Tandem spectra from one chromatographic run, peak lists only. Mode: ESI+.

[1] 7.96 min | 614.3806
138.0563:100 139.0625:9 144.0682:8 168.0663:63 186.0775:40 187.0771:8 204.0887:73 205.0882:8 264.2705:65 265.2695:14 282.2790:13 366.1401:34 367.1416:7 502.4933:20 504.5107:10 520.5104:77 521.5035:26 522.5082:8

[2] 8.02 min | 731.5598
184.0746:100 185.0774:5 307.2990:4 337.2729:13 338.2729:4 339.2883:24 340.2924:8 377.2666:47 378.2696:12 392.2941:8 586.5154:2 587.5369:7 588.5405:5 589.5557:13 590.5529:4 591.5663:9

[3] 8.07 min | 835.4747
156.1854:12 184.0756:100 361.2751:54 362.2755:17 363.2797:15 474.3640:20 575.5064:14 575.5385:11 575.5729:10 653.5505:31 654.5501:16 691.6062:12 695.6364:38 696.6443:18 776.5793:14 832.5773:16 833.5865:14 833.7070:11

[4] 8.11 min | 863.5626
184.0768:35 208.0088:12 263.2339:14 303.2605:11 304.9517:9 311.3212:12 319.2520:11 369.3582:9 488.3220:11 521.5142:10 599.5082:11 603.5364:100 603.6161:11 604.5353:87 605.5454:68 606.5497:30 725.0065:11 809.5874:9

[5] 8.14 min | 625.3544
84.0898:8 125.1022:10 138.0561:27 195.0544:10 213.1850:25 227.0878:14 253.2903:8 256.2559:8 264.2721:22 267.2810:10 320.2111:12 381.2228:19 413.1787:21 540.0173:8 562.1666:9 610.3546:8 622.0270:32 625.3529:100

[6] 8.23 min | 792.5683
184.0746:25 185.0777:4 265.2510:4 339.2888:5 341.3029:3 352.2832:5 603.5365:4 604.5369:4 605.5475:100 606.5494:55 607.5524:10 653.5532:2

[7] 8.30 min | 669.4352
107.0933:9 126.0800:9 138.0576:100 139.0609:14 168.0683:18 186.0786:21 204.0869:40 264.2680:60 265.2718:21 293.2195:10 366.1432:22 481.3853:13 482.3893:14 483.4333:9 560.4109:9 612.5889:8 630.6152:41 631.6147:24

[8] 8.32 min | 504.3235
153.0904:3 189.1631:4 263.0475:19 264.0490:3 319.1081:50 319.1486:4 320.1086:4 361.2748:4 375.1723:100 376.1765:21 377.1766:5 393.1817:7 431.2353:29 432.2382:10 487.2928:9 488.2952:6 488.3364:4 501.3692:4

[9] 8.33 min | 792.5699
146.9839:4 184.0740:36 185.0791:4 186.0801:3 267.2669:3 339.2882:4 341.3053:3 352.2856:5 354.2981:3 589.5553:3 603.5346:7 604.5373:6 605.5473:100 606.5532:47 607.5561:9 733.5121:4 735.5264:10 736.5284:4

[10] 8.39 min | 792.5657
95.0914:3 109.1025:3 135.1190:3 184.0734:39 185.0772:5 265.2537:5 267.2664:3 339.2870:6 341.3054:6 352.2837:4 603.5361:6 604.5354:7 605.5486:100 606.5522:50 607.5525:12 653.5461:4 735.5229:3 737.5515:2

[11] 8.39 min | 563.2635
97.0657:2 104.1094:4 119.0930:2 137.0993:2 155.1129:2 205.1019:2 235.0968:3 310.3069:2 340.2235:2 389.3099:2 466.3065:2 501.3308:11 502.3323:9 504.2484:7 505.2685:3 546.4460:2 560.4114:2 563.2656:100

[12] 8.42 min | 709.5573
86.1002:3 184.0754:67 185.0776:9 186.0816:3 349.1993:3 350.2112:2 353.1559:3 353.2662:100 354.2668:13 355.2693:4 376.2660:4 376.7788:4 379.2818:78 380.2828:19 528.4784:3 529.4694:3 652.4645:5 706.5391:2

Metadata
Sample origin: Homo sapiens
MS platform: maXis
Clinical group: cystic fibrosis
Method: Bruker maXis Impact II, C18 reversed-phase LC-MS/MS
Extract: ethyl acetate and methanol
Material: sputum
Dataset: Longitudinal CF Sputum Samples
Keywords: Cystic Fibrosis
